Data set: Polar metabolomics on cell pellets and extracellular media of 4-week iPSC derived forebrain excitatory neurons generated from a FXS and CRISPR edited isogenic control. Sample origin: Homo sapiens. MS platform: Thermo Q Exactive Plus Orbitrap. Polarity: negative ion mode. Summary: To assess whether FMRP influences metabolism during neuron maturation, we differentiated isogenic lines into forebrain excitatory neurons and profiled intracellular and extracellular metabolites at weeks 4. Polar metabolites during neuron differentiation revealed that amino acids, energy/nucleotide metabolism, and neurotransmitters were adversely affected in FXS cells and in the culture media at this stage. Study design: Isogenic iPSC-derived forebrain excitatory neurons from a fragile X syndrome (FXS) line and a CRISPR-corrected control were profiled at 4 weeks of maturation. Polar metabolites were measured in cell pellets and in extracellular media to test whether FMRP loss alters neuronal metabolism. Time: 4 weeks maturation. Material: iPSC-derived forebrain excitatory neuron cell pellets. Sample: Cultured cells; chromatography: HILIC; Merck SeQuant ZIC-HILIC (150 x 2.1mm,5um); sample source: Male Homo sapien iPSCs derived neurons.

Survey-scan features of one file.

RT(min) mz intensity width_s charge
4.53 197.058 1.8e5 6 -
4.53 141.030 1.8e5 7 -
4.53 126.030 1.8e5 6 -
4.53 222.078 1.8e5 3 -
4.53 149.082 1.7e5 7 -
4.53 93.045 1.7e5 7 -
4.53 73.016 1.6e5 6 -
4.53 246.100 1.6e5 4 -
4.53 227.068 1.6e5 3 -
4.53 180.041 1.6e5 7 -
4.53 282.111 1.6e5 4 -
4.53 231.100 1.6e5 4 -
4.53 155.045 1.6e5 9 -
4.53 192.077 1.5e5 7 -
4.53 96.044 1.5e5 19 -
4.53 249.089 1.5e5 3 -
4.53 238.085 1.5e5 3 -
4.53 253.121 1.5e5 4 -
4.53 266.116 1.5e5 3 -
4.53 84.019 1.5e5 6 -
4.53 226.110 1.5e5 4 -
4.53 220.084 1.4e5 3 -
4.53 264.101 1.4e5 5 -
4.53 240.100 1.3e5 4 -
4.53 206.068 1.3e5 7 -
4.53 281.116 1.3e5 4 -
4.53 296.127 1.3e5 3 -
4.53 271.095 1.2e5 3 -
4.53 152.082 1.2e5 6 -
4.53 278.116 1.2e5 4 -
4.53 268.096 1.2e5 3 -
4.53 256.084 1.2e5 3 -
4.53 254.105 1.1e5 4 -
4.53 234.100 1.1e5 4 -
4.53 99.055 1.1e5 7 -
4.53 259.095 1.1e5 5 -
4.53 258.100 1.1e5 5 -
4.53 231.089 1.1e5 4 -
4.53 242.069 1.0e5 4 -
4.53 84.044 1.0e5 16 -
4.53 294.112 1.0e5 4 -
4.53 257.079 1.0e5 3 -
4.53 226.085 1.0e5 4 -
4.53 221.068 1.0e5 4 -
4.53 273.111 1.0e5 4 -
4.53 285.111 9.8e4 3 -
4.53 239.069 9.7e4 5 -
4.53 283.131 9.6e4 4 -
4.53 265.121 9.5e4 4 -
4.55 314.102 1.1e5 12 -
4.55 210.088 1.1e5 27 -
4.58 181.050 4.1e5 20 -
4.58 130.050 3.3e5 37 -
4.58 166.017 1.1e5 23 -
4.60 100.984 1.7e5 126 -
4.62 343.073 3.4e5 33 -
4.65 96.968 1.1e5 55 -
4.67 121.028 4.4e5 13 -
4.70 144.029 1.4e5 17 -
4.70 279.039 1.0e5 14 -
4.72 172.957 6.3e5 102 -
4.72 170.996 2.9e5 65 -
4.72 154.946 2.4e5 66 -
4.72 408.142 1.6e5 16 1
4.72 123.044 1.0e5 56 -
4.74 190.072 7.1e5 39 -
4.74 117.019 4.8e5 6 -
4.74 76.003 4.4e5 6 -
4.74 164.082 3.3e5 6 -
4.74 76.987 3.1e5 4 -
4.74 164.063 3.1e5 10 -
4.74 243.062 2.0e5 18 -
4.74 84.027 1.9e5 7 -
4.74 73.016 1.7e5 7 -
4.74 162.055 1.7e5 27 -
4.74 124.059 1.6e5 16 -
4.74 232.925 1.6e5 24 -
4.74 119.035 1.5e5 6 -
4.74 212.075 1.1e5 13 -
4.77 328.046 5.0e5 29 -
4.77 208.934 1.6e5 13 -
4.77 144.066 1.1e5 23 -
4.77 538.195 1.1e5 13 -
4.77 80.010 1.0e5 19 -
4.77 352.137 1.9e5 17 1
4.79 180.066 4.1e5 16 -
4.79 265.148 2.9e5 27 -
4.79 165.068 1.6e5 16 -
4.79 135.011 1.5e5 39 -
4.79 206.068 1.4e5 21 -
4.79 140.071 1.3e5 30 -
4.79 208.062 1.0e5 6 -
4.79 194.905 1.0e5 19 -
4.81 121.028 4.6e5 9 -
4.81 204.064 3.3e5 20 -
4.81 391.126 1.2e5 17 -
4.84 164.077 2.8e5 16 -
4.84 192.066 1.5e5 21 -
4.84 199.037 1.2e5 21 -
4.84 71.012 1.1e5 63 -
4.84 256.121 1.1e5 14 -
4.84 238.109 9.7e4 30 -
4.86 238.128 1.2e5 27 -
4.89 214.073 7.9e5 24 -
4.89 137.035 7.7e5 26 -
4.89 125.035 7.5e5 17 -
4.89 155.035 6.9e5 24 -
4.89 97.039 6.8e5 29 -
4.89 96.055 6.7e5 24 -
4.89 156.056 6.5e5 24 -
4.89 200.094 6.5e5 24 -
4.89 164.046 6.4e5 24 -
4.89 114.018 6.4e5 24 -
4.89 117.020 6.1e5 10 -
4.89 150.030 6.1e5 23 -
4.89 120.019 5.9e5 24 -
4.89 123.019 5.7e5 24 -
4.89 161.082 5.6e5 24 -
4.89 94.003 5.6e5 7 -
4.89 159.030 5.4e5 23 -
4.89 203.093 5.4e5 24 -
4.89 76.003 5.1e5 4 -
4.89 152.046 5.1e5 24 -
4.89 191.057 5.0e5 24 -
4.89 119.060 5.0e5 26 -
4.89 182.046 4.7e5 23 -
4.89 138.030 4.5e5 24 -
4.89 143.035 4.5e5 23 -
4.89 142.040 4.4e5 24 -
4.89 139.050 4.3e5 26 -
4.89 165.077 4.3e5 26 -
4.89 164.082 4.2e5 19 -
4.89 205.073 4.1e5 24 -
4.89 96.008 4.0e5 27 -
4.89 188.093 3.9e5 24 -
4.89 135.067 3.8e5 24 -
4.89 191.093 3.8e5 24 -
4.89 140.046 3.7e5 17 -
4.89 135.019 3.6e5 24 -
4.89 115.014 3.5e5 7 -
4.89 172.051 3.4e5 23 -
4.89 151.062 3.3e5 26 -
4.89 177.041 3.2e5 24 -
4.89 176.057 3.0e5 24 -
4.89 98.035 3.0e5 17 -
4.89 104.024 2.9e5 7 -
4.89 162.030 2.9e5 24 -
4.89 117.045 2.8e5 24 -
4.89 79.029 2.7e5 7 -
4.89 197.082 2.7e5 23 -
4.89 137.046 2.7e5 23 -
4.89 122.071 2.7e5 24 -
4.89 201.089 2.6e5 21 -
4.89 172.070 2.5e5 24 -
4.89 180.077 2.5e5 23 -
4.89 212.057 2.4e5 20 -
4.89 149.082 2.3e5 23 -
4.89 219.088 2.3e5 24 -
4.89 197.058 2.1e5 21 -
4.89 97.003 2.1e5 16 -
4.89 187.073 2.1e5 21 -
4.89 195.067 2.0e5 21 -
4.89 187.098 2.0e5 24 -
4.89 108.032 2.0e5 23 -
4.89 215.068 1.9e5 21 -
4.89 207.088 1.8e5 23 -
4.89 214.109 1.8e5 21 -
4.89 170.072 1.8e5 10 -
4.89 106.036 1.8e5 21 -
4.89 126.030 1.7e5 19 -
4.89 126.019 1.6e5 23 -
4.89 155.045 1.6e5 16 -
4.89 168.041 1.5e5 16 -
4.89 141.030 1.5e5 23 -
4.89 182.056 1.5e5 13 -
4.89 176.093 1.4e5 21 -
4.89 178.073 1.4e5 23 -
4.89 168.077 1.3e5 16 -
4.89 254.116 1.2e5 9 -
4.89 156.031 1.2e5 7 -
4.89 103.029 1.2e5 16 -
4.89 198.042 1.2e5 6 -
4.89 139.061 1.2e5 14 -
4.89 256.095 1.2e5 10 -
4.89 181.072 1.1e5 16 -
4.89 216.052 1.1e5 10 -
4.89 205.109 1.1e5 6 -
4.89 127.014 1.1e5 14 -
4.89 72.992 1.1e5 7 -
4.89 139.014 1.0e5 9 -
4.89 99.055 1.0e5 19 -
4.89 85.003 9.9e4 6 -
4.89 167.045 9.7e4 20 -
4.89 112.003 9.6e4 16 -
4.91 127.050 3.3e5 26 -
4.91 129.018 1.3e5 53 -
4.91 424.153 1.1e5 10 -
4.96 225.089 7.7e5 3 -
4.96 201.078 7.7e5 24 -
4.96 212.094 6.9e5 24 -
